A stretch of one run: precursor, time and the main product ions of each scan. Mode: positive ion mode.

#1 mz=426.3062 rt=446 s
```text
* 387.2712 <0.44>
* 387.2404 <0.31>
* 369.2619 <0.34>
* 329.2259 <0.42>
* 324.3250 <0.27>
* 311.2190 <1.00>
* 303.1373 <0.40>
* 294.9037 <0.34>
* 231.2032 <0.26>
* 213.1288 <0.32>
* 117.0888 <0.64>
* 115.1024 <0.31>
* 97.0632 <0.28>
* 87.0380 <0.29>
```

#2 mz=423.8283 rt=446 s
```text
* 387.2769 <0.70>
* 371.2299 <0.82>
* 369.2655 <1.00>
* 331.1981 <0.70>
* 311.2182 <0.66>
* 217.9146 <0.43>
* 168.0335 <0.49>
* 120.9895 <0.41>
* 117.0896 <0.78>
* 117.0400 <0.39>
* 115.1120 <0.50>
* 115.0762 <0.70>
* 87.0807 <0.55>
* 87.0417 <0.42>
```

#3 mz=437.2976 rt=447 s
```text
* 437.2972 <1.00>
* 429.3558 <0.02>
* 429.2791 <0.06>
* 427.3035 <0.03>
* 389.2509 <0.03>
* 372.2368 <0.03>
* 369.2615 <0.06>
* 331.2109 <0.02>
* 313.1946 <0.03>
* 311.2188 <0.02>
* 273.2187 <0.02>
* 273.1660 <0.03>
* 173.1521 <0.10>
* 139.0726 <0.03>
```

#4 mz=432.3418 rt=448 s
```text
* 430.2742 <1.00>
* 429.2715 <0.44>
* 427.3066 <0.71>
* 369.2574 <0.37>
* 311.2252 <0.39>
* 269.8748 <0.58>
* 197.1143 <0.58>
* 195.0702 <0.53>
* 192.9898 <0.66>
* 175.1310 <0.51>
* 149.1331 <0.59>
* 121.0947 <0.51>
* 117.0867 <0.44>
* 95.0859 <0.54>
```

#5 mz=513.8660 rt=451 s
```text
* 487.3182 <0.77>
* 429.2777 <0.59>
* 367.1369 <0.41>
* 353.2366 <1.00>
* 308.0914 <0.51>
* 295.1885 <0.80>
* 213.9554 <0.40>
* 207.1046 <0.44>
* 189.0270 <0.44>
* 184.0790 <0.45>
* 152.9363 <0.41>
* 138.0507 <0.40>
* 117.0961 <0.49>
* 115.0783 <0.44>
```

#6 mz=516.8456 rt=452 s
```text
* 516.8477 <1.00>
* 508.4370 <0.07>
* 495.3203 <0.06>
* 411.2729 <0.08>
* 387.2250 <0.06>
* 371.2446 <0.05>
* 368.9440 <0.08>
* 365.0102 <0.07>
* 253.9271 <0.05>
* 157.1205 <0.05>
* 139.0704 <0.06>
* 137.0044 <0.08>
* 124.0779 <0.07>
* 115.0762 <0.09>
```

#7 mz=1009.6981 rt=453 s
```text
* 1009.6998 <1.00>
* 1006.7460 <0.03>
* 1006.0953 <0.04>
* 753.4241 <0.04>
* 504.0010 <0.03>
* 409.3582 <0.03>
* 237.1381 <0.03>
* 233.1712 <0.04>
* 216.1690 <0.05>
* 201.0089 <0.03>
* 157.1228 <0.04>
* 119.0978 <0.04>
* 115.0761 <0.03>
* 100.8707 <0.03>
```

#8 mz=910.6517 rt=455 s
```text
* 910.6510 <1.00>
* 174.1533 <0.01>
* 116.1154 <0.01>
```

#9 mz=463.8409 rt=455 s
```text
* 448.3000 <0.59>
* 447.2828 <1.00>
* 445.3150 <0.48>
* 429.2786 <0.70>
* 427.3054 <0.42>
* 389.3776 <0.58>
* 369.2582 <0.77>
* 333.0854 <0.40>
* 329.2244 <0.57>
* 313.1988 <0.73>
* 311.2158 <0.57>
* 283.0385 <0.40>
* 273.1661 <0.51>
* 115.1122 <0.41>
```

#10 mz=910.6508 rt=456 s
```text
* 910.6512 <0.57>
* 909.6481 <1.00>
```

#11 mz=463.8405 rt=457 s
```text
* 447.2895 <0.60>
* 445.3126 <0.27>
* 429.2820 <0.31>
* 427.3073 <0.54>
* 389.2533 <0.60>
* 387.2699 <0.65>
* 371.2395 <0.96>
* 369.2586 <0.75>
* 311.2198 <0.90>
* 273.1657 <0.45>
* 265.1455 <0.27>
* 173.1532 <1.00>
* 117.0910 <0.53>
* 115.1127 <0.27>
```

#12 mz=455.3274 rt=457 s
```text
* 447.2906 <0.15>
* 445.3121 <0.43>
* 430.2930 <0.15>
* 429.2799 <0.38>
* 428.3066 <0.17>
* 427.3017 <0.36>
* 387.2689 <0.23>
* 371.2404 <0.24>
* 369.2621 <0.55>
* 311.2144 <0.73>
* 233.1741 <0.16>
* 175.1308 <0.40>
* 173.1530 <0.91>
* 117.0916 <1.00>
```

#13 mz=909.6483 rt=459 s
```text
* 909.6490 <1.00>
* 173.1537 <0.01>
```

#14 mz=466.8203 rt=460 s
```text
* 466.8192 <1.00>
* 447.2903 <0.03>
* 446.3174 <0.02>
* 427.3019 <0.02>
* 389.2508 <0.03>
* 387.2716 <0.02>
* 371.2406 <0.02>
* 370.2654 <0.02>
* 369.2597 <0.03>
* 313.1973 <0.02>
* 311.2213 <0.03>
* 269.1718 <0.02>
* 173.1519 <0.02>
* 117.0895 <0.02>
```

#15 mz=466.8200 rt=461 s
```text
* 466.8188 <1.00>
* 448.2646 <0.03>
* 429.2770 <0.05>
* 427.3010 <0.03>
* 387.2646 <0.04>
* 369.2996 <0.03>
* 369.2594 <0.05>
* 311.2185 <0.03>
* 215.1235 <0.03>
* 211.1854 <0.03>
* 184.8958 <0.05>
* 173.1545 <0.06>
* 155.0662 <0.04>
* 95.0876 <0.04>
```

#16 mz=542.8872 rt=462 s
```text
* 527.3474 <0.27>
* 524.3431 <0.25>
* 487.3224 <0.27>
* 429.2828 <0.31>
* 389.2401 <0.40>
* 233.1713 <0.28>
* 231.0505 <0.22>
* 223.0925 <0.23>
* 157.1215 <1.00>
* 155.1161 <0.23>
* 117.0939 <0.24>
* 115.0760 <0.51>
* 101.1048 <0.22>
* 99.0866 <0.27>
```

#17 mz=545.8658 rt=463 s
```text
* 545.8665 <1.00>
* 524.8403 <0.05>
* 524.3528 <0.06>
* 506.3510 <0.06>
* 447.2955 <0.05>
* 411.2573 <0.04>
* 353.2264 <0.03>
* 339.3073 <0.05>
* 331.2235 <0.04>
* 314.1999 <0.05>
* 313.2229 <0.07>
* 295.2002 <0.06>
* 148.0164 <0.05>
* 124.0445 <0.04>
```

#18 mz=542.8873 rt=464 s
```text
* 487.3180 <0.64>
* 447.2801 <0.72>
* 445.2677 <0.62>
* 429.2800 <0.77>
* 339.2939 <0.68>
* 284.1558 <0.57>
* 283.2669 <0.89>
* 237.9664 <0.57>
* 215.1640 <0.58>
* 197.1119 <0.70>
* 157.1217 <1.00>
* 123.0396 <0.60>
* 117.0939 <0.66>
* 117.0788 <0.68>
```

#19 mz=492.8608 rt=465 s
```text
* 487.6829 <0.58>
* 487.3136 <1.00>
* 429.2855 <0.87>
* 387.2638 <0.70>
* 371.2450 <0.94>
* 363.1715 <0.65>
* 311.2260 <0.71>
* 279.1560 <0.46>
* 273.1628 <0.78>
* 249.1861 <0.52>
* 203.1089 <0.48>
* 173.1521 <0.90>
* 117.0900 <0.78>
* 116.1197 <0.54>
```

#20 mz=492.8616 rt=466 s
```text
* 485.3507 <0.49>
* 447.2904 <0.45>
* 445.3073 <0.81>
* 430.2836 <0.37>
* 429.2785 <0.38>
* 427.2979 <0.34>
* 387.2731 <0.35>
* 371.2390 <0.38>
* 369.2650 <0.65>
* 331.2074 <0.36>
* 311.2198 <0.58>
* 175.1315 <0.32>
* 173.1535 <1.00>
* 115.1103 <0.45>
```

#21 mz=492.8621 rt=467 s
```text
* 487.3250 <0.60>
* 485.3412 <0.43>
* 447.2906 <0.51>
* 429.2812 <0.52>
* 389.2518 <0.43>
* 387.2677 <0.61>
* 371.2404 <1.00>
* 369.2620 <0.86>
* 329.2328 <0.46>
* 313.1945 <0.41>
* 311.2192 <0.78>
* 173.1525 <0.96>
* 117.0904 <0.58>
* 115.1120 <0.46>
```

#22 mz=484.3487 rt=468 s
```text
* 446.3177 <0.50>
* 445.3140 <0.48>
* 429.2841 <0.64>
* 427.2993 <0.59>
* 387.2707 <0.51>
* 371.2384 <1.00>
* 370.2603 <0.31>
* 369.2584 <0.68>
* 313.2002 <0.31>
* 311.2200 <0.59>
* 233.1753 <0.34>
* 173.1541 <0.89>
* 117.0913 <0.77>
* 115.1130 <0.53>
```

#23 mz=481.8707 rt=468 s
```text
* 445.3129 <0.23>
* 429.2821 <0.23>
* 427.3031 <0.35>
* 387.2690 <0.27>
* 371.2416 <0.33>
* 369.2601 <0.61>
* 329.2241 <0.21>
* 313.1980 <0.21>
* 311.2195 <0.47>
* 233.1722 <0.25>
* 173.1537 <1.00>
* 117.0917 <0.84>
* 115.1116 <0.29>
* 115.0741 <0.37>
```

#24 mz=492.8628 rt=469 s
```text
* 485.3474 <0.37>
* 447.2920 <0.39>
* 445.3132 <0.27>
* 429.2805 <0.74>
* 389.2512 <0.47>
* 387.2692 <0.37>
* 371.2404 <0.51>
* 369.2592 <0.71>
* 313.1961 <0.44>
* 311.2183 <0.65>
* 273.1658 <0.38>
* 173.1526 <1.00>
* 117.0909 <0.57>
* 115.1119 <0.66>
```

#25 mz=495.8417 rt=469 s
```text
* 495.8410 <1.00>
* 447.2905 <0.01>
* 430.2875 <0.01>
* 429.2809 <0.01>
* 387.2708 <0.01>
* 371.2406 <0.02>
* 369.2609 <0.01>
* 311.2180 <0.01>
* 273.1654 <0.01>
* 173.1535 <0.01>
* 115.1105 <0.01>
```

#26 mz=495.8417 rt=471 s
```text
* 495.8406 <1.00>
* 487.3220 <0.01>
* 485.3401 <0.01>
* 447.2911 <0.02>
* 429.2806 <0.02>
* 427.3011 <0.01>
* 387.2708 <0.01>
* 371.2416 <0.02>
* 369.2602 <0.01>
* 331.2080 <0.01>
* 311.2184 <0.01>
* 173.1535 <0.02>
* 115.1125 <0.01>
```

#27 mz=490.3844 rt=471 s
```text
* 487.3233 <0.22>
* 447.2925 <0.31>
* 429.2806 <0.38>
* 389.2505 <0.26>
* 387.2713 <0.20>
* 371.2399 <0.52>
* 369.2605 <0.38>
* 313.2004 <0.25>
* 311.2214 <0.39>
* 175.1323 <0.22>
* 174.1549 <0.22>
* 173.1538 <1.00>
* 117.0912 <0.44>
* 115.1123 <0.37>
```

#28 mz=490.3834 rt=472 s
```text
* 487.3243 <0.34>
* 447.2887 <0.46>
* 429.2811 <0.48>
* 427.2944 <0.67>
* 389.2529 <0.50>
* 387.2690 <0.35>
* 371.2410 <1.00>
* 369.2605 <0.50>
* 311.2168 <0.63>
* 175.1309 <0.42>
* 173.1538 <0.99>
* 117.0926 <0.89>
* 115.1113 <0.90>
* 115.0748 <0.36>
```

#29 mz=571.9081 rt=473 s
```text
* 563.3642 <0.71>
* 553.3613 <0.70>
* 545.3540 <0.66>
* 527.3523 <0.48>
* 429.2758 <0.91>
* 412.3006 <0.54>
* 372.2382 <0.58>
* 371.2383 <0.85>
* 295.1872 <0.75>
* 233.1740 <0.82>
* 162.1054 <0.49>
* 157.1614 <0.48>
* 157.1232 <1.00>
* 99.0795 <0.63>
```

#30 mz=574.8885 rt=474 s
```text
* 574.8860 <1.00>
* 559.9916 <0.04>
* 554.8620 <0.04>
* 519.2616 <0.04>
* 505.3396 <0.08>
* 411.2701 <0.05>
* 386.8548 <0.04>
* 371.2413 <0.07>
* 255.1593 <0.05>
* 191.0662 <0.04>
* 158.1262 <0.05>
* 157.1256 <0.07>
* 126.0599 <0.05>
* 87.0454 <0.04>
```

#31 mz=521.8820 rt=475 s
```text
* 505.3329 <1.00>
* 485.3340 <0.69>
* 447.3011 <0.58>
* 429.2802 <0.56>
* 395.1837 <0.56>
* 387.2785 <0.80>
* 371.2361 <0.58>
* 320.9677 <0.53>
* 312.2158 <0.78>
* 200.9605 <0.55>
* 175.1371 <0.56>
* 173.1512 <0.53>
* 173.1103 <0.91>
* 101.0949 <0.59>
```

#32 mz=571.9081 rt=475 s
```text
* 546.3531 <0.44>
* 487.3137 <0.43>
* 449.2985 <0.53>
* 429.2903 <0.52>
* 427.2582 <0.44>
* 411.2757 <0.40>
* 354.2239 <0.42>
* 341.1588 <0.40>
* 283.1712 <0.40>
* 199.0988 <0.42>
* 157.1210 <1.00>
* 117.0903 <0.40>
* 115.0733 <0.40>
* 101.0946 <0.47>
```

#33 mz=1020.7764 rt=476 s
```text
* 1020.7751 <0.49>
* 1003.7240 <0.07>
* 425.3158 <0.07>
* 289.2351 <0.14>
* 233.1750 <0.12>
* 232.1982 <0.09>
* 231.1947 <0.36>
* 175.1347 <0.18>
* 174.1594 <0.08>
* 173.1536 <1.00>
* 157.1201 <0.07>
* 117.0897 <0.14>
* 115.1108 <0.23>
* 115.0792 <0.08>
```

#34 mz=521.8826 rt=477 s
```text
* 505.3353 <0.36>
* 503.3490 <0.39>
* 487.3272 <0.36>
* 429.2820 <0.61>
* 389.2520 <0.38>
* 387.2692 <0.43>
* 371.2391 <0.53>
* 369.2603 <0.51>
* 311.2196 <0.39>
* 233.1745 <0.44>
* 175.1347 <0.34>
* 173.1536 <1.00>
* 117.0906 <0.58>
* 115.1118 <0.66>
```

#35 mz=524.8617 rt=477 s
```text
* 524.8621 <1.00>
* 505.3335 <0.01>
* 503.3560 <0.01>
* 485.3432 <0.01>
* 430.2903 <0.01>
* 429.2801 <0.02>
* 427.3042 <0.02>
* 387.2744 <0.02>
* 371.2397 <0.02>
* 369.2611 <0.01>
* 311.2184 <0.01>
* 173.1535 <0.03>
* 117.0916 <0.02>
* 115.1130 <0.02>
```

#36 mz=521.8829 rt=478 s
```text
* 505.3339 <0.28>
* 487.3234 <0.30>
* 485.3435 <0.27>
* 447.2910 <0.28>
* 445.3117 <0.35>
* 429.2798 <0.40>
* 427.3023 <0.38>
* 389.2480 <0.22>
* 371.2402 <0.50>
* 369.2615 <0.41>
* 311.2184 <0.41>
* 173.1531 <1.00>
* 117.0913 <0.54>
* 115.1117 <0.52>
```

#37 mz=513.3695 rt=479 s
```text
* 503.3542 <0.25>
* 487.3223 <0.31>
* 485.3429 <0.31>
* 445.3127 <0.34>
* 429.2807 <0.52>
* 427.2993 <0.31>
* 387.2720 <0.34>
* 371.2412 <0.36>
* 369.2596 <0.58>
* 311.2194 <0.43>
* 173.1533 <1.00>
* 117.0908 <0.85>
* 115.1114 <0.43>
* 115.0753 <0.25>
```

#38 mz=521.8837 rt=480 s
```text
* 505.3351 <0.35>
* 487.3238 <0.23>
* 485.3448 <0.25>
* 447.2923 <0.25>
* 445.3131 <0.27>
* 429.2821 <0.49>
* 427.3004 <0.22>
* 387.2703 <0.30>
* 371.2394 <0.43>
* 369.2603 <0.42>
* 311.2183 <0.47>
* 173.1535 <1.00>
* 117.0907 <0.41>
* 115.1120 <0.51>
```

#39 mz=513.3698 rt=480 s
```text
* 503.3541 <0.23>
* 487.3211 <0.24>
* 485.3453 <0.16>
* 445.3136 <0.22>
* 429.2824 <0.35>
* 427.3036 <0.22>
* 387.2694 <0.29>
* 371.2404 <0.53>
* 369.2597 <0.39>
* 311.2184 <0.38>
* 175.1340 <0.17>
* 173.1530 <1.00>
* 117.0904 <0.98>
* 115.1111 <0.34>
```

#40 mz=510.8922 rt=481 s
```text
* 487.3203 <0.19>
* 445.3114 <0.36>
* 429.2806 <0.38>
* 427.3015 <0.25>
* 387.2704 <0.35>
* 371.2391 <0.32>
* 369.2601 <0.32>
* 311.2202 <0.35>
* 255.1563 <0.23>
* 233.1742 <0.33>
* 175.1318 <0.32>
* 173.1534 <0.87>
* 117.0910 <1.00>
* 115.1121 <0.35>
```

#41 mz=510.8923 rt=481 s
```text
* 503.3549 <0.23>
* 485.3422 <0.20>
* 445.3102 <0.22>
* 429.2808 <0.39>
* 387.2696 <0.37>
* 371.2398 <0.36>
* 369.2599 <0.40>
* 311.2208 <0.39>
* 233.1736 <0.20>
* 175.1329 <0.22>
* 173.1532 <0.75>
* 117.0910 <1.00>
* 115.1118 <0.48>
* 115.0745 <0.23>
```

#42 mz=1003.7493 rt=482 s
```text
* 233.1735 <0.07>
* 231.1951 <0.14>
* 175.1325 <0.10>
* 174.1578 <0.11>
* 173.1535 <1.00>
* 159.1390 <0.05>
* 117.0920 <0.19>
* 115.1117 <0.23>
```

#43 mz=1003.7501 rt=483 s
```text
* 291.2176 <0.05>
* 289.2363 <0.07>
* 233.1749 <0.11>
* 232.1987 <0.06>
* 231.1956 <0.15>
* 189.1471 <0.06>
* 175.1327 <0.10>
* 174.1573 <0.07>
* 173.1534 <1.00>
* 159.1361 <0.06>
* 157.1228 <0.09>
* 118.0947 <0.07>
* 117.0927 <0.35>
* 115.1116 <0.49>
```

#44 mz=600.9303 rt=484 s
```text
* 590.4427 <0.23>
* 582.3844 <0.40>
* 544.7719 <0.28>
* 429.2814 <0.30>
* 371.2414 <0.22>
* 353.2375 <0.29>
* 351.1962 <0.22>
* 295.1865 <0.29>
* 215.1660 <0.20>
* 184.8906 <0.23>
* 158.1218 <0.21>
* 157.1208 <1.00>
* 129.0174 <0.22>
* 117.0918 <0.26>
```

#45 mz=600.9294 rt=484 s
```text
* 524.3528 <0.38>
* 505.3326 <0.51>
* 487.3242 <0.58>
* 447.2893 <0.38>
* 353.2290 <0.35>
* 341.1627 <0.46>
* 273.2157 <0.33>
* 253.1155 <0.33>
* 215.1642 <0.33>
* 157.1211 <1.00>
* 118.0960 <0.47>
* 117.0904 <0.83>
* 115.0758 <0.50>
* 99.0789 <0.47>
```

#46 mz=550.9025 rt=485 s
```text
* 524.8591 <0.67>
* 501.3450 <0.56>
* 485.3437 <0.52>
* 445.3182 <0.60>
* 371.2045 <0.62>
* 331.2121 <0.76>
* 233.1746 <0.81>
* 209.1935 <0.52>
* 184.8906 <1.00>
* 174.1601 <0.97>
* 173.1529 <0.87>
* 147.0152 <0.54>
* 117.0913 <0.87>
* 115.1156 <0.56>
```

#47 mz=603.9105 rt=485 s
```text
* 603.9102 <1.00>
* 583.3824 <0.05>
* 570.5175 <0.05>
* 552.8710 <0.05>
* 447.2847 <0.08>
* 411.2688 <0.05>
* 405.1389 <0.07>
* 370.9474 <0.05>
* 335.1898 <0.06>
* 332.1741 <0.05>
* 258.0118 <0.05>
* 237.2212 <0.06>
* 157.1467 <0.05>
* 99.0807 <0.08>
```

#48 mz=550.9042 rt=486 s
```text
* 505.3376 <0.21>
* 485.3460 <0.21>
* 447.2929 <0.30>
* 446.3135 <0.24>
* 430.2817 <0.33>
* 429.2813 <0.31>
* 369.2629 <0.54>
* 313.1994 <0.28>
* 311.2183 <0.27>
* 233.1754 <0.21>
* 231.1926 <0.36>
* 173.1521 <1.00>
* 117.0906 <0.43>
* 115.1121 <0.48>
```

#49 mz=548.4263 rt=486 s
```text
* 487.3262 <0.44>
* 485.3461 <0.31>
* 445.3164 <0.33>
* 429.2819 <0.52>
* 371.2387 <0.44>
* 369.2630 <0.75>
* 311.2222 <0.71>
* 234.1762 <0.35>
* 231.1935 <0.51>
* 175.1327 <0.34>
* 174.1572 <0.35>
* 173.1537 <1.00>
* 117.0895 <0.65>
* 115.1121 <0.85>
```

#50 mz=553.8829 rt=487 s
```text
* 553.8832 <1.00>
* 544.3904 <0.02>
* 487.3370 <0.01>
* 445.3119 <0.01>
* 429.2805 <0.02>
* 389.2675 <0.01>
* 387.2714 <0.01>
* 371.2400 <0.02>
* 369.2629 <0.01>
* 311.2208 <0.01>
* 174.1592 <0.01>
* 173.1527 <0.02>
* 117.0899 <0.01>
* 115.1103 <0.02>
```

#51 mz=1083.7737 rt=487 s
```text
* 1083.7738 <1.00>
* 1081.8317 <0.01>
* 1080.8267 <0.02>
* 1079.8245 <0.04>
* 233.1785 <0.01>
* 232.1974 <0.01>
* 231.1946 <0.02>
* 175.1321 <0.01>
* 174.1573 <0.02>
* 173.1535 <0.06>
* 117.0900 <0.01>
* 116.1156 <0.01>
* 115.1118 <0.02>
```

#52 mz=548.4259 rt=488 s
```text
* 485.3428 <0.13>
* 445.3128 <0.18>
* 429.2816 <0.28>
* 389.2527 <0.12>
* 387.2724 <0.17>
* 371.2399 <0.23>
* 369.2581 <0.21>
* 311.2187 <0.16>
* 233.1752 <0.16>
* 231.1948 <0.23>
* 175.1326 <0.26>
* 173.1531 <1.00>
* 117.0906 <0.53>
* 115.1116 <0.32>
```

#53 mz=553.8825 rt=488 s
```text
* 553.8837 <1.00>
* 485.3434 <0.01>
* 429.2824 <0.01>
* 369.2611 <0.01>
* 173.1533 <0.02>
```

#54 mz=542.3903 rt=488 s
```text
* 487.3248 <0.24>
* 485.3435 <0.17>
* 445.3117 <0.24>
* 429.2817 <0.40>
* 427.3015 <0.23>
* 387.2730 <0.20>
* 371.2396 <0.39>
* 369.2612 <0.32>
* 311.2184 <0.33>
* 233.1728 <0.16>
* 174.1588 <0.17>
* 173.1537 <1.00>
* 117.0907 <0.57>
* 115.1124 <0.30>
```

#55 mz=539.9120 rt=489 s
```text
* 485.3449 <0.19>
* 445.3136 <0.23>
* 429.2806 <0.35>
* 427.3030 <0.27>
* 387.2699 <0.24>
* 371.2393 <0.28>
* 369.2615 <0.35>
* 311.2201 <0.28>
* 233.1738 <0.28>
* 175.1326 <0.28>
* 173.1531 <1.00>
* 117.0912 <0.73>
* 115.1122 <0.37>
* 115.0768 <0.21>
```

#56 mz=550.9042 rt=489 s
```text
* 487.3222 <0.20>
* 445.3120 <0.18>
* 429.2813 <0.32>
* 427.3031 <0.19>
* 389.2486 <0.17>
* 387.2693 <0.22>
* 371.2398 <0.33>
* 369.2602 <0.30>
* 311.2174 <0.25>
* 233.1738 <0.19>
* 231.1950 <0.22>
* 173.1531 <1.00>
* 117.0915 <0.41>
* 115.1118 <0.45>
```

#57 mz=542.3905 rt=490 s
```text
* 487.3224 <0.18>
* 485.3446 <0.21>
* 445.3121 <0.25>
* 429.2806 <0.48>
* 427.3007 <0.31>
* 387.2704 <0.27>
* 371.2400 <0.36>
* 369.2593 <0.39>
* 313.1975 <0.20>
* 311.2179 <0.35>
* 233.1746 <0.22>
* 173.1531 <1.00>
* 117.0911 <0.72>
* 115.1112 <0.58>
```

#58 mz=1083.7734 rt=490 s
```text
* 1083.7747 <1.00>
* 1080.8235 <0.02>
* 1079.8175 <0.02>
* 231.1939 <0.01>
* 174.1565 <0.01>
* 173.1536 <0.02>
* 115.1113 <0.01>
```

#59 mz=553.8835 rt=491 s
```text
* 553.8836 <1.00>
* 429.2820 <0.01>
* 173.1527 <0.01>
* 115.1120 <0.01>
```

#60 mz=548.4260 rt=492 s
```text
* 505.3313 <0.17>
* 487.3238 <0.16>
* 429.2813 <0.29>
* 427.3027 <0.15>
* 387.2683 <0.20>
* 371.2397 <0.30>
* 369.2615 <0.25>
* 311.2178 <0.21>
* 233.1744 <0.17>
* 231.1949 <0.22>
* 175.1327 <0.16>
* 173.1535 <1.00>
* 117.0914 <0.53>
* 115.1115 <0.44>
```

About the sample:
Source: Homo sapiens
Instrument: maXis
Run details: side: Right; time: clinic visit; material: axilla skin swab; clinical group: transplant recipients, chronic illness; method: reverse phase C18, ESI positive, maXis Impact HD; extract: methanol 100%; treatment: immunosuppressant therapy after organ transplant
Dataset: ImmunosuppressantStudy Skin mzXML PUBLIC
